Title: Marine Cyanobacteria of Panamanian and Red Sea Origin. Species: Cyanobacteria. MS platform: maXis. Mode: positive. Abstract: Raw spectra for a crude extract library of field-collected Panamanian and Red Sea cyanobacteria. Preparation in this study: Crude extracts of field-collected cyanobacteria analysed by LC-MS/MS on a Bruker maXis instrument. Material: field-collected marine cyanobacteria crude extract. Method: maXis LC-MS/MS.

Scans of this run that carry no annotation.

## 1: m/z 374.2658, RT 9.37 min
372.2628   100%
158.1244   95%
93.0699   94%
188.0863   94%
105.0681   90%
371.2466   81%
311.1873   65%

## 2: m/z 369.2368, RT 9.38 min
369.2397   100%
367.1947   32%
367.2222   26%
367.2814   9%
129.9927   7%
228.0540   7%
190.0359   7%
152.0662   6%
191.0379   6%
145.0246   6%
105.0695   6%
179.0986   5%
330.2480   5%
163.0399   4%
227.0548   4%

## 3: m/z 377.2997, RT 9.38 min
377.3006   100%
105.0709   29%
122.0935   17%
311.1866   15%
161.1316   14%
319.2634   14%
375.2495   13%
95.0833   12%
145.0979   11%
241.1902   11%
149.1312   11%
217.1936   10%
259.2054   10%
121.0985   9%
258.1802   9%
189.1267   8%
159.1212   8%
375.1654   8%

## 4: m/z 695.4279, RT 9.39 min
367.1931   100%
368.1967   30%
369.2421   18%
345.2400   14%
371.2504   10%
385.2071   9%
350.2731   8%
372.2567   7%
349.2737   7%
377.3085   6%
370.2477   6%
371.1975   6%
383.2402   6%
365.2062   6%
373.2773   6%
326.1291   6%
351.2260   5%
386.2011   5%

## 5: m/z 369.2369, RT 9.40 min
369.2408   100%
367.1928   41%
105.0031   11%
105.0684   8%
233.2186   7%
281.1979   7%
331.2706   7%
97.9689   6%
134.0302   6%
219.1473   6%
227.0518   6%
366.2153   6%
123.0140   6%
147.1193   6%
247.0688   5%
131.0773   5%
219.0747   5%
145.0313   5%

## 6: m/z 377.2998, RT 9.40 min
377.3014   100%
105.0693   55%
122.0968   27%
230.1550   18%
175.1477   18%
241.1955   17%
375.2820   16%
311.1876   15%
93.0688   12%
320.2545   12%
319.2655   11%
117.0700   10%
218.1541   10%
367.1953   10%
161.1304   10%
190.1242   10%
133.1016   10%
204.1341   10%

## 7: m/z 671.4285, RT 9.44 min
345.2395   100%
346.2444   51%
367.1920   32%
368.1958   23%
347.2438   15%
343.1961   8%
669.2887   7%
349.2637   6%
232.1054   5%
350.2581   5%
669.3323   5%
668.4219   5%
347.1949   4%
142.0537   4%
309.2044   4%
364.1681   4%
383.2465   4%
496.2845   4%

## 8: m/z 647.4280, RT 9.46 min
343.1932   100%
344.1983   31%
361.2061   27%
362.2179   16%
345.2366   10%
345.2059   8%
644.4005   8%
192.9504   8%
164.9922   8%
620.4302   8%
405.2691   6%
643.6031   6%
346.2399   6%
327.1906   6%
645.4826   6%
635.2809   5%

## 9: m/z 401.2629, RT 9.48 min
305.2112   100%
137.0572   60%
401.2686   54%
306.2141   38%
109.0647   34%
352.2624   26%
363.3008   19%
399.0633   17%
381.3812   17%
56.9847   16%
399.3690   16%
161.1569   16%
189.1256   16%
161.0940   15%
205.0067   15%
266.0896   15%
231.2154   15%
277.2195   15%

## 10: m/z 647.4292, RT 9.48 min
343.1934   100%
361.2044   45%
344.2008   22%
367.1916   12%
377.3048   12%
349.2649   11%
362.1979   10%
385.2296   10%
328.2125   9%
405.2611   9%
647.4364   9%
325.2695   8%
131.0878   8%
345.2036   8%
380.0966   8%
626.3855   7%
644.3622   7%
393.2688   7%

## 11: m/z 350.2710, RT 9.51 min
350.2758   100%
175.1496   32%
312.1595   20%
235.2008   19%
305.2129   17%
309.2274   16%
333.2771   14%

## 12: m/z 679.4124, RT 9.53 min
679.4172   100%
349.2094   25%
677.3832   12%
345.2375   12%
365.2695   11%
350.2868   10%
349.2712   9%
677.4437   9%
399.2837   8%
357.2420   8%
218.1328   8%
401.2236   7%
343.2003   7%
556.5089   6%
355.2672   6%
273.1625   5%
361.2682   5%
373.2043   5%

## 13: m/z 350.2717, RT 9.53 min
350.2756   100%
119.0821   26%
333.2741   25%
233.2096   22%
267.2548   20%
137.0659   20%
310.1567   18%
305.2071   18%
277.2279   17%
319.2671   12%

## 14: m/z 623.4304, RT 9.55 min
343.1934   100%
344.1970   25%
361.2058   18%
345.1931   9%
322.2296   9%
321.2360   8%
338.2115   6%
621.3943   6%
120.9844   6%
319.1133   6%
319.2006   6%
339.1634   6%
327.2233   5%
340.1907   5%
303.2135   4%
337.1526   4%
350.2628   4%
339.2442   4%

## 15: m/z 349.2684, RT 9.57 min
349.2715   100%
347.2586   14%
331.3129   11%
260.2116   10%
347.1747   10%
173.0956   9%
107.0867   8%
308.2890   8%
231.0765   8%
319.2366   6%
137.0607   5%
217.1977   5%

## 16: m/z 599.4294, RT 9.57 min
337.2066   100%
319.1937   41%
320.1969   18%
339.2099   17%
338.2103   13%
355.2173   12%
90.8802   8%
264.8973   8%
142.9393   8%
597.5107   8%
597.3238   7%
596.5152   7%
356.2177   6%
175.1501   6%
597.2873   5%

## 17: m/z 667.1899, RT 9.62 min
667.1939   100%
595.2346   7%
155.0867   7%
343.2279   7%
259.0609   7%
345.2486   6%
325.2067   6%
378.0674   6%
179.1314   5%
169.1177   5%
118.0771   5%
195.1138   5%
631.2152   5%
128.0452   5%
226.0789   5%
402.2678   5%
495.0268   5%
276.1338   5%

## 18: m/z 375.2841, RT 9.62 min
375.2863   100%
373.2709   58%
337.1628   16%
373.2289   15%
351.7118   8%
337.1972   8%
336.1705   7%
361.1946   7%
165.0157   7%
117.0679   7%
313.7144   7%
203.1683   7%
331.2650   6%
335.1645   6%
334.1694   6%
181.0142   4%

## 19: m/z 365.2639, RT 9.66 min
365.2654   100%
337.2011   11%
285.2224   9%
110.9778   9%
308.2473   7%
129.0647   7%
147.1164   7%
338.2204   6%
320.1889   6%
363.2399   5%

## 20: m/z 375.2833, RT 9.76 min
375.2876   100%
335.2510   11%
373.2717   8%
297.2776   8%
166.0670   7%
229.1528   6%
140.0528   5%
189.0038   5%
335.2228   5%
372.2587   5%

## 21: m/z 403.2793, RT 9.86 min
105.0700   100%
403.2803   73%
122.0960   28%
243.2130   20%
175.1431   19%
159.1152   19%
163.1086   17%
189.1291   17%
173.1265   16%
147.1185   16%
131.0829   16%
285.2241   15%
270.1873   14%
272.1931   14%
187.1484   13%
119.0837   12%
120.0815   12%
91.0538   12%

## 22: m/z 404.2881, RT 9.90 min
404.2895   100%
122.0965   17%
190.1236   16%
285.2198   13%
105.0702   10%
144.0972   9%
143.0843   7%
199.0086   7%
201.1266   7%
217.1585   7%
363.2263   7%
149.0972   6%
240.1557   6%
361.1725   6%
130.0676   6%
325.1671   6%
401.3309   5%
402.3409   5%

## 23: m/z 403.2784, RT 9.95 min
403.2806   100%
283.2437   8%
123.0780   6%
401.3213   6%
135.1146   6%
315.2724   6%
346.2217   6%
361.1690   6%
195.1194   5%
330.2832   5%
144.1016   5%
365.1871   5%
385.3259   5%
345.2170   5%
343.2545   4%
400.2803   4%
383.3349   4%

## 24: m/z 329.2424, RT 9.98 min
105.0698   100%
313.2539   19%
271.2458   19%
329.2453   19%
261.1899   17%
122.0955   17%
147.1185   16%
205.1203   15%
149.1345   14%
203.1759   14%
249.1819   13%
107.0865   12%
121.0994   12%
295.2458   12%
233.1503   12%
314.2482   12%
119.0835   11%
145.1009   11%

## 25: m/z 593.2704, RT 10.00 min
593.2744   100%
533.2538   26%
591.3664   19%
566.4258   17%
505.2210   16%
590.3605   12%
157.1055   9%
487.2732   9%
567.4318   9%
252.1296   8%
461.2217   8%
534.2532   8%
447.2669   7%
493.3188   7%
149.0232   7%
133.1017   7%
317.2173   6%
171.1167   6%

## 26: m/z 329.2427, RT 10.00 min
105.0694   100%
122.0946   42%
327.2774   41%
157.1030   38%
137.1287   31%
313.2580   31%
295.2423   26%
153.0905   26%
205.1149   25%
195.1056   23%
46.9325   22%
133.1043   21%
151.1405   21%
247.1644   20%
265.2511   19%
177.1665   19%
249.1874   19%
311.2878   18%

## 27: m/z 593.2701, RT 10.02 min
593.2714   100%
533.2518   51%
534.2656   26%
591.3645   21%
590.3618   14%
317.2101   13%
460.2240   11%
566.4142   11%
535.2596   11%
505.2260   11%
567.4283   11%
181.1522   10%
461.2230   10%
431.1809   10%
487.2411   9%
377.2908   8%
119.0864   8%
447.2063   8%

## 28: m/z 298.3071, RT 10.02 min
298.3106   100%
257.2460   13%
228.2322   7%
229.2345   7%
160.1212   6%
102.0868   5%
133.1003   5%
239.2374   5%
172.1695   3%

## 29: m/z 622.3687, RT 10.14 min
622.3733   100%
597.2161   48%
531.2365   44%
498.1606   39%
495.1447   38%
550.2521   34%
515.2414   29%
605.2692   29%
559.2283   28%
606.2798   27%
497.1580   26%
478.2448   25%
521.2737   25%
551.2613   23%
496.1499   22%
486.2007   20%
560.2328   20%
549.2437   19%

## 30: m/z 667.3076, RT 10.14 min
667.3107   100%
635.2845   54%
649.3007   35%
575.2723   25%
650.3043   24%
665.4420   17%
460.2214   16%
636.2929   13%
576.2717   12%
370.3019   12%
604.2646   11%
608.2883   11%
561.2700   10%
200.1098   10%
637.2824   10%
397.2654   9%
520.2368   9%
529.2700   9%

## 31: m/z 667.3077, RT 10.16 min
667.3099   100%
635.2841   56%
649.3027   42%
636.2870   23%
575.2618   20%
650.3039   14%
589.2823   13%
473.2251   12%
637.2963   10%
530.2698   10%
665.4545   10%
529.2629   10%
651.3074   9%
664.4389   9%
617.2848   8%
487.2546   8%
606.2534   8%
591.2775   8%

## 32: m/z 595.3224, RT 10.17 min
595.3238   100%
522.3029   21%
421.2385   17%
313.2061   16%
301.2137   15%
331.2108   13%
295.1938   12%
592.5221   10%
314.2098   9%
155.0853   9%
479.2477   9%
577.2772   9%
494.2645   9%
339.2240   8%
567.2983   8%
523.3088   8%
568.4224   8%
571.4702   8%

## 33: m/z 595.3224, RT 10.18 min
595.3310   100%
331.2172   21%
313.2027   19%
421.2379   16%
567.2974   16%
295.1964   12%
592.5120   12%
551.4321   10%
301.2137   10%
493.2595   10%
317.2050   9%
522.2970   8%
568.4324   8%
339.2249   7%
422.2364   7%
314.2105   7%
552.4516   7%
593.1982   7%

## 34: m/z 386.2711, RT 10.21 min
386.2738   100%
338.3026   41%
265.2523   14%
161.1349   14%
354.3049   13%
339.3181   13%
327.2323   13%
241.1914   11%
204.2441   10%
325.1956   10%
340.3175   9%
311.3008   9%
384.3503   9%
207.1764   9%
319.2550   9%
310.3172   8%
309.2680   8%
353.2455   7%

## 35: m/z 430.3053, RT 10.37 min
430.3088   100%
157.1003   5%
201.1661   4%
231.2061   4%
197.1330   4%
413.2714   4%
330.3082   3%
183.1059   3%
428.3129   3%
175.1443   3%
141.0615   3%
401.3533   3%
403.3380   3%
209.1272   2%
283.2570   2%
381.3227   2%

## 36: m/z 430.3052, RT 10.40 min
430.3078   100%
428.3132   28%
427.3564   12%
147.1017   9%
145.1023   8%
332.2381   8%
95.0857   7%
378.2921   7%
195.8787   7%
131.0913   7%
154.0321   6%
277.1636   6%
149.1357   6%
169.0991   6%
428.1929   6%
173.0954   5%
374.3396   5%
402.3340   5%

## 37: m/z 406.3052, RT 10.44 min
406.3090   100%
105.0692   29%
144.0988   15%
147.1161   8%
203.1768   8%
332.3041   6%
204.1333   6%
148.0765   6%
216.1516   6%
243.2148   6%
107.0860   5%
135.1122   5%
187.1515   5%
283.1398   5%
213.1678   5%
123.1121   5%
305.2477   4%
121.0993   4%

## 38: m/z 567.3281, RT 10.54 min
567.3328   100%
565.2419   29%
522.2993   24%
535.3044   16%
421.2408   15%
435.2535   14%
434.2512   11%
536.3253   11%
564.3862   9%
420.2205   9%
508.2790   9%
286.1800   8%
509.2717   8%
436.2555   8%
523.3015   8%
539.2942   8%
251.1232   8%
565.3886   8%

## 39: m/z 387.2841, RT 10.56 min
387.2873   100%
385.2362   2%
103.0538   1%
342.7014   1%
105.0686   1%
122.0960   1%
106.0716   1%
384.3312   1%
245.1739   1%
149.0195   1%
385.3304   1%

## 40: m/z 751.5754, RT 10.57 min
387.2861   100%
390.3002   28%
388.2895   25%
389.2955   12%
577.5098   10%
578.5287   8%
385.2302   8%
337.4055   6%
387.2204   6%
397.2557   6%
184.0687   6%
749.6138   4%

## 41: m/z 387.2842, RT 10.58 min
387.2867   100%
385.2312   18%
105.0697   8%
385.3219   8%
219.1356   6%
122.1003   5%
178.0868   5%
301.0716   5%
365.2434   5%
109.1015   4%
131.0838   4%
219.2168   4%
287.1248   3%
244.1734   3%

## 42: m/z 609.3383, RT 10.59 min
609.3440   100%
522.2958   13%
581.3082   13%
422.2372   6%
493.2566   5%
582.3129   5%
507.2775   5%
553.2726   5%
508.2798   4%
580.2993   4%
607.4276   4%
479.2513   3%
535.3049   3%
421.2333   3%
187.1461   3%
449.7350   3%
293.0881   2%
476.2518   2%

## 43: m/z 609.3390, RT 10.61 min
609.3433   100%
581.3129   22%
522.2984   10%
582.3138   8%
421.2368   8%
523.3026   8%
422.2425   6%
476.2567   5%
435.2562   3%
535.3033   3%
494.2606   2%
507.2775   2%
553.2783   2%
493.2546   2%
580.2999   2%
536.3103   2%
477.2524   2%
459.3135   2%

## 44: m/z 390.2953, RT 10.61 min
390.2981   100%
250.1693   6%
261.2603   6%
121.0977   4%
388.2962   4%
388.2198   4%
387.2977   3%
375.2968   3%
233.1318   3%

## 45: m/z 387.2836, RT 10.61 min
387.2888   100%
385.2411   69%
219.1382   45%
385.3070   42%
149.1277   34%
260.2049   31%
384.3086   22%

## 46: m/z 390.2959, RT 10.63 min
390.2978   100%
150.0301   11%
285.2659   10%
248.1351   7%
121.0971   5%

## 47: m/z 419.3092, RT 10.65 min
419.3124   100%
123.1166   10%
362.3440   10%
238.8409   8%
247.1211   8%
283.1770   8%
159.0786   7%
399.3356   7%
109.0646   7%
247.2024   7%
201.1253   6%
119.0855   6%
147.1195   6%
172.1199   6%
194.1210   6%
358.2720   5%
359.2881   5%

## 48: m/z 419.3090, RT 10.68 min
419.3125   100%
173.0956   11%
188.1134   8%
158.1018   7%
183.1116   7%
359.2944   7%
226.1360   7%
158.1393   7%
171.0425   7%
136.0828   7%
361.2490   7%
289.1318   6%
91.0574   5%
105.0689   5%
177.1289   5%
201.1719   5%
199.1394   5%
143.0843   5%

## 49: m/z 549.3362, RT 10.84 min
549.3386   100%
225.0764   23%
161.0582   23%
207.0656   14%
245.1024   10%
133.0658   10%
189.0564   9%
185.0770   9%
179.0672   9%
547.2359   7%
547.4180   7%
165.0510   6%
121.0648   6%
433.2839   6%
227.0865   5%
311.2914   5%
183.0604   4%
437.2162   4%

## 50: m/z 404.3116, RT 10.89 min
404.3121   100%
401.3504   8%
95.0101   5%
135.1147   5%
170.0519   5%
365.3226   4%

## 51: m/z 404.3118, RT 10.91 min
404.3137   100%
360.3245   5%
402.3395   4%
401.3386   4%
109.1028   3%
189.0910   3%
172.0296   3%
218.1416   3%
131.0605   3%
213.1633   2%
284.2838   2%
385.3503   2%
229.1581   2%
402.2835   2%

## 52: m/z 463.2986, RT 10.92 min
463.3026   100%
361.3300   19%
360.3296   14%
461.3271   13%
105.0776   11%
141.0551   10%
351.1807   9%
107.0778   9%
423.3253   8%
154.1209   8%
362.3284   8%
122.1005   6%

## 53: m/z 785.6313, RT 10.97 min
404.3110   100%
405.3160   37%
406.3197   25%
184.0722   24%
405.3611   16%
401.3150   13%
359.2770   9%
783.4191   8%
185.0799   7%
781.5990   7%

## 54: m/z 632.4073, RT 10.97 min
559.2684   100%
632.4106   50%
619.2891   40%
545.2501   39%
587.2594   35%
503.2516   28%
573.2491   20%
630.5284   17%
591.3250   16%
460.2673   15%
630.3950   15%
173.8157   15%
612.4938   15%
129.0554   14%
572.3859   14%
277.1514   13%
473.2182   13%
504.2136   13%

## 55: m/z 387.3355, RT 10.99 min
387.3395   100%
359.3430   78%
105.0700   24%
360.3427   18%
122.0948   14%
106.0731   12%
209.1394   6%
166.1627   6%
385.2900   5%
138.1320   5%
175.1440   4%
385.1689   4%
385.2246   4%

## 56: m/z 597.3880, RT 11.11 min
595.5057   100%
317.2080   41%
597.3932   40%
119.0855   19%
181.0960   15%
156.0901   15%
201.1255   15%
173.1334   14%
159.1180   13%
133.1069   13%
297.1885   13%
595.3016   12%
237.1574   12%
117.0637   12%
161.0891   12%
184.1267   12%
155.1037   12%
316.2101   12%

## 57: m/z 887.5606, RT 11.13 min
887.5637   100%
609.2718   85%
610.2722   35%
591.2588   24%
549.2477   22%
608.2647   19%
550.2559   12%
477.3187   11%
551.2481   10%
611.2888   10%
531.2487   9%
559.2258   9%
521.2476   9%
537.4000   8%
577.2356   8%
607.2675   8%
885.4784   8%
547.5111   8%

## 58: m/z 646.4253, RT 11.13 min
646.4285   100%
616.4325   58%
644.4116   44%
618.4452   30%
617.4324   29%
586.4112   19%
302.1366   16%
619.4502   14%
587.4075   12%
474.2844   12%
422.2686   12%
280.1562   11%
532.3030   10%
367.2682   10%
423.2698   10%
234.1463   9%
472.2737   9%
589.3673   8%

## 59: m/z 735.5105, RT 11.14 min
735.5153   100%
500.3960   16%
236.1510   15%
482.3838   13%
732.4614   13%
733.4658   10%
184.0694   10%
326.3392   8%
433.2381   8%
452.3148   8%
501.3932   7%
178.1136   7%
731.4507   7%
260.1654   7%
296.0992   6%
415.2801   6%
384.2182   5%
456.3670   5%

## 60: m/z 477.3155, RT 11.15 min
477.3193   100%
153.0545   12%
365.1911   5%
311.2878   4%
475.3482   3%
305.1771   2%
465.2703   2%
327.0277   2%
366.1896   2%
175.1479   2%
475.4178   2%
197.1399   2%
193.0538   2%
445.3842   2%
155.0594   1%
289.1360   1%
417.3054   1%
375.3385   1%
